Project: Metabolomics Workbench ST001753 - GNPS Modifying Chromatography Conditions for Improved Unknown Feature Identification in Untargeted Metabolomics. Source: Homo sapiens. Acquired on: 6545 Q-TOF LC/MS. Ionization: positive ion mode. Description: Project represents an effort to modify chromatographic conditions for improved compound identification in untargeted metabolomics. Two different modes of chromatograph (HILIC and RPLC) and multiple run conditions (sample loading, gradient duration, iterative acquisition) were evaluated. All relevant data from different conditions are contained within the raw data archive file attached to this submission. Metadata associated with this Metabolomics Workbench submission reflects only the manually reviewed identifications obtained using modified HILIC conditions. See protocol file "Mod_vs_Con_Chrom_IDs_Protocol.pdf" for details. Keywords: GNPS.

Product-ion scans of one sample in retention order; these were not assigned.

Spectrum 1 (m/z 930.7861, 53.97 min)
46.0655, 1.00 | 71.0846, 0.05 | 491.3695, 0.08 | 493.3867, 0.14 | 531.4045, 0.14
533.4188, 0.10 | 601.5153, 0.30 | 602.5232, 0.04 | 613.4792, 0.12 | 615.4977, 0.10
773.6259, 0.04 | 795.6398, 0.06 | 877.7217, 0.06 | 895.7350, 0.21 | 896.7429, 0.05

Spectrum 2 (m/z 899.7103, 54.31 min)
46.0655, 0.34 | 899.7081, 1.00

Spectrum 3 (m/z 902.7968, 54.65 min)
100.1120, 0.05 | 575.5019, 0.30 | 576.5049, 0.04 | 577.5184, 0.07 | 601.5146, 0.10
603.5331, 1.00 | 604.5366, 0.17 | 605.4777, 0.23 | 605.5478, 0.12 | 625.5180, 0.15
626.5205, 0.08 | 629.4769, 0.43 | 629.5480, 0.13 | 630.4785, 0.09

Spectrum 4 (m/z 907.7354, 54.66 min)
91.0536, 0.06 | 184.0722, 0.59 | 221.0845, 0.05 | 265.0034, 0.07 | 277.2160, 0.09
283.0176, 1.00 | 333.1981, 0.14 | 369.3506, 0.07 | 493.3940, 0.07 | 578.5245, 0.10
589.4716, 0.08 | 611.4586, 0.06 | 615.4921, 0.06 | 616.4961, 0.14 | 647.5015, 0.35
648.5032, 0.09 | 854.7254, 0.06 | 872.7387, 0.09

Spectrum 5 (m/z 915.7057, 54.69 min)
46.0653, 0.11 | 47.0687, 0.01 | 60.0820, 0.01 | 72.0813, 0.01 | 115.0764, 0.01
161.1302, 0.01 | 261.2190, 0.01 | 297.1851, 0.01 | 600.5044, 0.01 | 602.5223, 0.01
604.5316, 0.01 | 635.4562, 0.01 | 659.4572, 0.01 | 673.4450, 0.01 | 852.7084, 0.02
880.7405, 0.01 | 881.7499, 0.01 | 915.7006, 1.00

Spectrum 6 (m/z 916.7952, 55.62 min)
46.0655, 1.00 | 575.4983, 0.07 | 605.5411, 0.05 | 853.7216, 0.08 | 854.7213, 0.04
881.7457, 0.05 | 916.7949, 0.31

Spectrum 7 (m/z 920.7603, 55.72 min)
67.0548, 0.12 | 159.1187, 0.06 | 161.1321, 0.04 | 185.1321, 0.06 | 203.1812, 0.07
269.2252, 0.07 | 287.2353, 0.13 | 337.2733, 0.17 | 430.2539, 0.05 | 599.5023, 1.00
600.5085, 0.11 | 623.5019, 0.46 | 624.5079, 0.07 | 625.5161, 0.05 | 649.5136, 0.05
852.5127, 0.07 | 903.7368, 0.25 | 904.7464, 0.06

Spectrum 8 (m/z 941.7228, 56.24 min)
46.0655, 0.12 | 88.1105, 0.01 | 116.0821, 0.01 | 140.0663, 0.02 | 184.0712, 0.05
313.2733, 0.01 | 359.1708, 0.01 | 367.2233, 0.01 | 489.3572, 0.01 | 495.1127, 0.01
576.4943, 0.01 | 604.5207, 0.01 | 637.2496, 0.01 | 700.4515, 0.01 | 879.7405, 0.02
924.4640, 0.01 | 924.8024, 0.01 | 941.7186, 1.00

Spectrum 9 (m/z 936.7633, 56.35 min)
309.2185, 0.09 | 573.4867, 0.05 | 575.3965, 0.04 | 575.5013, 1.00 | 576.5062, 0.14
619.4760, 0.04 | 621.4868, 0.07 | 645.4846, 0.07 | 901.7228, 0.35 | 902.7368, 0.06

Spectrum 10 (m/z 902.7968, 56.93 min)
100.1119, 0.17 | 263.2358, 0.09 | 577.5172, 0.06 | 601.5182, 1.00 | 602.5201, 0.13
603.4736, 0.05 | 603.5331, 1.00 | 604.5374, 0.11 | 605.5491, 0.90 | 606.5513, 0.09
621.4811, 0.05 | 867.7461, 0.09 | 885.7891, 0.12

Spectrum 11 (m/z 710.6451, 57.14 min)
46.0656, 1.00 | 343.2242, 0.07 | 369.3507, 0.26

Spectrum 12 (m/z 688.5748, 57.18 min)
57.0694, 0.01 | 107.0830, 0.01 | 121.0999, 0.01 | 133.0971, 0.01 | 135.1135, 0.01
161.1336, 0.01 | 175.1475, 0.01 | 301.2162, 0.01 | 302.2137, 0.01 | 303.2307, 0.01
319.2237, 0.05 | 320.2260, 0.02 | 369.3497, 0.15 | 370.3545, 0.02 | 688.5712, 1.00

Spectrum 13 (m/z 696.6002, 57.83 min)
147.1167, 0.04 | 161.1319, 0.04 | 293.2095, 0.10 | 369.3499, 1.00 | 370.3543, 0.11

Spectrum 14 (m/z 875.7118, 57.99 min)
46.0649, 0.22 | 47.0686, 0.01 | 576.4547, 0.01 | 875.7083, 1.00

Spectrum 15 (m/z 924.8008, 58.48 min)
46.0654, 1.00 | 924.7901, 0.11

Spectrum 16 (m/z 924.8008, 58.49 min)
46.0653, 1.00

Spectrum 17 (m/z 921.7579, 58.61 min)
576.5033, 0.01 | 650.5161, 0.01 | 853.7148, 0.01 | 904.7414, 0.01 | 921.7509, 1.00

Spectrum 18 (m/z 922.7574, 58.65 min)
95.0856, 0.01 | 105.0674, 0.01 | 114.0638, 0.01 | 202.1658, 0.01 | 339.2856, 0.01
601.5195, 0.01 | 922.7526, 1.00

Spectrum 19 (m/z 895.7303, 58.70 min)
243.2088, 0.04 | 261.2205, 0.11 | 263.2360, 0.02 | 265.2567, 0.02 | 337.2762, 0.03
597.4877, 0.36 | 599.5020, 0.27 | 601.5176, 0.29 | 603.5289, 0.03 | 639.4940, 0.02
861.7352, 0.03 | 879.7407, 0.23 | 895.7355, 1.00

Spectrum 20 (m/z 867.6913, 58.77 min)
46.0659, 0.01 | 171.1123, 0.01 | 245.2228, 0.01 | 259.2014, 0.01 | 275.1950, 0.01
319.1938, 0.01 | 549.4889, 0.01 | 550.4816, 0.01 | 574.7507, 0.01 | 575.5024, 0.03
575.5435, 0.01 | 576.5018, 0.02 | 578.5198, 0.02 | 585.4383, 0.02 | 611.4749, 0.01
668.4241, 0.01 | 808.6387, 0.01 | 867.6920, 1.00

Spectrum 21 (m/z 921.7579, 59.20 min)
319.2232, 0.01 | 575.5023, 0.01 | 576.5052, 0.02 | 624.5023, 0.01 | 639.4931, 0.01
921.7510, 1.00

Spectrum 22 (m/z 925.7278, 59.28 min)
46.0657, 0.14 | 47.0684, 0.01 | 349.2273, 0.01 | 351.2248, 0.01 | 597.4838, 0.01
607.4677, 0.01 | 925.7240, 1.00

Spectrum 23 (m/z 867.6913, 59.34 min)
123.1161, 0.01 | 191.1429, 0.01 | 238.2239, 0.01 | 269.2243, 0.01 | 299.1363, 0.01
319.2079, 0.01 | 551.4944, 0.01 | 553.5063, 0.01 | 572.4756, 0.01 | 575.4931, 0.01
578.5200, 0.02 | 594.5224, 0.01 | 604.5295, 0.01 | 611.4631, 0.01 | 723.6650, 0.01
780.5486, 0.01 | 851.7036, 0.01 | 867.6907, 1.00

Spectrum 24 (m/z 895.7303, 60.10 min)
149.1304, 0.08 | 179.1421, 0.20 | 277.2145, 0.70 | 337.2734, 0.10 | 416.6508, 0.07
549.4857, 0.06 | 575.4981, 0.13 | 597.4882, 0.15 | 599.5026, 0.17 | 601.5164, 0.77
602.5193, 0.07 | 603.5272, 0.07 | 613.4806, 0.81 | 615.4962, 0.66 | 616.4967, 0.12
623.4987, 0.09 | 879.7407, 0.17 | 895.7380, 1.00

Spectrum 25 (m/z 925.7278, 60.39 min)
46.0653, 0.10 | 47.0681, 0.01 | 597.4833, 0.01 | 621.4763, 0.01 | 645.4752, 0.01
925.7231, 1.00

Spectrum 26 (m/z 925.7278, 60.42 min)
46.0654, 0.16 | 47.0704, 0.01 | 583.5359, 0.01 | 645.4719, 0.01 | 925.7249, 1.00

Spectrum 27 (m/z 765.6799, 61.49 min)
263.2349, 0.09 | 465.3940, 0.20 | 466.3948, 0.39 | 467.4073, 0.74 | 468.4107, 1.00
491.4086, 0.25 | 492.4127, 0.51 | 494.4265, 0.07 | 519.4373, 0.47 | 520.4420, 0.75
547.4700, 0.32 | 548.4737, 0.72 | 549.4740, 0.08 | 575.4996, 0.08 | 576.5029, 0.47
578.5194, 0.10 | 604.5406, 0.16 | 765.6769, 0.40

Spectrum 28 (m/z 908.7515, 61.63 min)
46.0653, 1.00 | 597.4874, 0.04

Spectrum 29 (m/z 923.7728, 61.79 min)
46.0656, 1.00 | 60.0808, 0.04 | 123.1182, 0.07 | 600.5021, 0.11 | 625.5209, 0.10
626.5198, 0.13 | 906.7540, 0.07 | 923.7707, 0.93

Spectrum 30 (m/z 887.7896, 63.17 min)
185.0391, 0.04 | 277.2099, 0.03 | 283.0165, 0.13 | 575.4902, 0.10 | 576.4984, 0.07
577.5216, 0.16 | 589.4861, 0.05 | 615.4962, 0.25 | 627.5322, 0.07 | 628.5233, 0.05
673.6199, 0.06 | 805.1301, 0.03 | 809.0307, 0.04 | 855.7373, 0.04 | 856.7371, 0.03
870.7211, 0.03 | 871.7412, 0.25 | 887.7864, 1.00

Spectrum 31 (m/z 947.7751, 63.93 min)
46.0663, 0.05 | 74.0947, 0.04 | 105.0704, 0.02 | 129.0721, 0.03 | 138.0974, 0.04
226.9502, 0.03 | 361.2718, 0.03 | 573.4674, 0.02 | 596.2217, 0.02 | 605.5497, 0.02
607.9141, 0.03 | 625.5132, 0.08 | 626.5195, 0.11 | 647.4998, 0.05 | 877.7201, 0.03
879.7282, 0.15 | 930.7668, 0.03 | 947.7701, 1.00

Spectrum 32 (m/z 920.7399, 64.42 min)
46.0571, 0.01 | 60.0541, 0.01 | 90.9741, 0.01 | 133.1002, 0.01 | 135.1182, 0.01
158.9627, 0.01 | 161.1308, 0.02 | 265.2497, 0.01 | 551.4878, 0.01 | 603.5364, 0.03
619.5261, 0.01 | 622.5400, 0.01 | 638.4668, 0.01 | 641.5103, 0.01 | 794.7302, 0.01
896.5840, 0.01 | 913.1288, 0.01 | 920.7369, 1.00

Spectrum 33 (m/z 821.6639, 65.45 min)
523.4702, 0.75 | 549.4867, 1.00 | 551.5030, 0.17 | 577.5174, 0.56 | 821.6616, 0.96

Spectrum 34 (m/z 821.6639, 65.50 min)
523.4702, 0.70 | 549.4869, 1.00 | 551.5021, 0.16 | 577.5172, 0.47 | 821.6612, 0.91

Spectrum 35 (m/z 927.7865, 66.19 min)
46.0656, 1.00

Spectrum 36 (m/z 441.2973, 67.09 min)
64.9778, 0.01 | 83.0828, 0.01 | 90.9747, 0.05 | 170.9998, 0.03 | 175.1428, 0.07
192.9314, 0.02 | 226.9521, 0.02 | 276.8036, 0.02 | 315.1566, 0.20 | 319.7979, 0.03
321.8042, 0.03 | 364.7884, 0.02 | 365.9015, 0.01 | 441.2973, 1.00

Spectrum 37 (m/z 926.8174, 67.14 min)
46.0655, 1.00 | 926.8144, 0.10

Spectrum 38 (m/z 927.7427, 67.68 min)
46.0654, 0.84 | 47.0684, 0.05 | 927.7411, 1.00

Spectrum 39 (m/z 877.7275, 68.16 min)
46.0656, 1.00 | 47.0691, 0.08 | 877.7237, 1.00

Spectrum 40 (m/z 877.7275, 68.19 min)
46.0655, 1.00 | 47.0679, 0.04 | 877.7257, 0.88

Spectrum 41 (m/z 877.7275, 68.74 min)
46.0654, 1.00 | 877.7242, 0.93

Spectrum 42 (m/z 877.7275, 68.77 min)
46.0653, 1.00 | 47.0690, 0.06 | 877.7238, 0.91

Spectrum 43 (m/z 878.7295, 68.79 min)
46.0652, 0.56 | 47.0684, 0.04 | 622.4910, 0.03 | 878.7263, 1.00

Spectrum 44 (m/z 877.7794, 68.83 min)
46.0654, 1.00

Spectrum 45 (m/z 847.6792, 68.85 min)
549.4868, 1.00 | 575.5024, 0.56 | 577.5177, 0.44 | 603.5332, 0.19 | 847.6766, 0.37

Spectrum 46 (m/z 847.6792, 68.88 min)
549.4861, 1.00 | 575.5010, 0.58 | 577.5175, 0.47 | 603.5350, 0.17 | 831.7416, 0.04
847.6750, 0.39

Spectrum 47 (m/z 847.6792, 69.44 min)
46.0650, 0.07 | 549.4848, 1.00 | 551.5012, 0.15 | 575.5018, 0.92 | 577.5159, 0.46
603.5328, 0.12 | 847.6753, 0.90

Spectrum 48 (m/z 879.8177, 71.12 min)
46.0651, 0.09 | 85.0998, 0.06 | 577.5170, 0.59 | 578.5217, 1.00 | 579.5337, 0.35
580.5363, 0.82 | 581.5358, 0.05 | 605.5527, 0.40 | 606.5532, 0.78 | 607.5525, 0.05
879.8146, 0.80

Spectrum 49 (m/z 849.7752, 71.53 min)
46.0652, 0.05 | 58.0728, 0.06 | 86.1043, 0.05 | 187.2244, 0.05 | 226.9505, 0.04
548.4778, 0.07 | 549.4850, 0.09 | 550.4850, 0.25 | 551.5004, 0.45 | 552.5048, 0.63
575.5015, 0.44 | 576.5048, 1.00 | 577.5134, 0.12 | 578.5216, 0.16 | 603.5356, 0.05
604.5430, 0.04 | 832.7501, 0.04 | 849.7728, 0.62

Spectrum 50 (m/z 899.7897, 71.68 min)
203.1779, 0.12 | 269.2241, 0.07 | 287.2375, 0.17 | 288.2369, 0.14 | 313.2705, 0.06
339.2884, 0.07 | 575.4974, 0.08 | 576.5054, 0.13 | 577.5167, 0.39 | 578.5220, 0.79
579.5248, 0.05 | 599.5088, 0.09 | 600.5060, 0.17 | 602.5199, 0.07 | 625.5210, 0.08
626.5197, 0.34 | 882.7581, 0.21 | 899.7833, 1.00

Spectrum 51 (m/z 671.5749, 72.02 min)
158.9639, 0.01 | 303.1140, 0.01 | 303.2287, 0.10 | 304.2307, 0.01 | 671.5721, 1.00

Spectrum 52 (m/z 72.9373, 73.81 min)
41.0388, 0.18 | 42.0342, 0.40 | 42.9996, 0.09 | 43.1790, 0.05 | 44.0496, 0.55
45.0328, 0.29 | 46.0641, 0.11 | 55.0540, 0.14 | 55.9343, 0.71 | 56.0494, 0.41
72.9375, 1.00

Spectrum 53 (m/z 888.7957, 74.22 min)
100.1110, 0.05 | 158.9620, 0.04 | 313.2709, 0.09 | 339.2911, 0.03 | 458.8521, 0.08
508.8712, 0.03 | 545.1584, 0.04 | 571.4554, 0.03 | 575.5034, 0.20 | 577.5179, 0.60
578.5164, 0.08 | 615.5062, 0.05 | 627.5426, 0.05 | 628.5388, 0.04 | 643.5801, 0.03
870.8680, 0.03 | 871.7264, 0.09 | 888.8006, 1.00

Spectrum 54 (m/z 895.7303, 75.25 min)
123.1160, 0.50 | 135.1151, 0.30 | 158.9615, 0.47 | 226.9444, 0.49 | 285.2216, 0.50
295.2335, 0.47 | 472.8970, 0.41 | 497.8987, 0.39 | 547.4689, 0.28 | 573.4879, 0.42
574.4865, 0.92 | 575.5041, 0.72 | 576.5042, 1.00 | 596.4752, 0.25 | 623.4935, 0.31
624.5045, 0.53 | 870.1207, 0.26 | 878.7292, 0.36

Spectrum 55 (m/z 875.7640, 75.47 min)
263.2358, 0.07 | 313.2723, 0.05 | 575.5012, 0.43 | 576.5051, 0.85 | 577.5168, 0.42
578.5212, 0.82 | 579.5222, 0.06 | 595.4731, 0.04 | 601.5161, 0.41 | 602.5211, 1.00
603.5261, 0.08 | 604.5339, 0.05 | 858.7612, 0.11

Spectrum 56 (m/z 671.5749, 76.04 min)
123.1167, 0.01 | 125.1323, 0.01 | 303.2278, 0.10 | 369.3529, 0.01 | 671.5733, 1.00

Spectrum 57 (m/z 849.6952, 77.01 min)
46.0659, 0.38 | 47.0689, 0.04 | 186.2201, 0.02 | 849.6917, 1.00

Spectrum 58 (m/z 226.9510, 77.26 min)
69.0689, 0.10 | 90.9768, 1.00 | 137.9735, 0.05 | 167.0179, 0.11 | 197.0286, 0.05

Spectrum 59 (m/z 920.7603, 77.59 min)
81.0693, 0.05 | 133.1021, 0.04 | 135.1168, 0.05 | 203.1782, 0.13 | 243.2039, 0.04
269.2238, 0.08 | 287.2360, 0.18 | 337.2737, 0.11 | 597.4877, 0.05 | 599.5007, 1.00
600.5061, 0.08 | 623.5020, 0.33 | 624.5043, 0.05 | 903.7411, 0.24 | 920.7621, 0.87

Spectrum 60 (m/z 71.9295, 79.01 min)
42.0344, 0.10 | 44.0497, 0.07 | 55.0533, 0.07 | 55.9346, 1.00 | 55.9578, 0.29
57.0574, 0.21 | 71.9289, 0.89
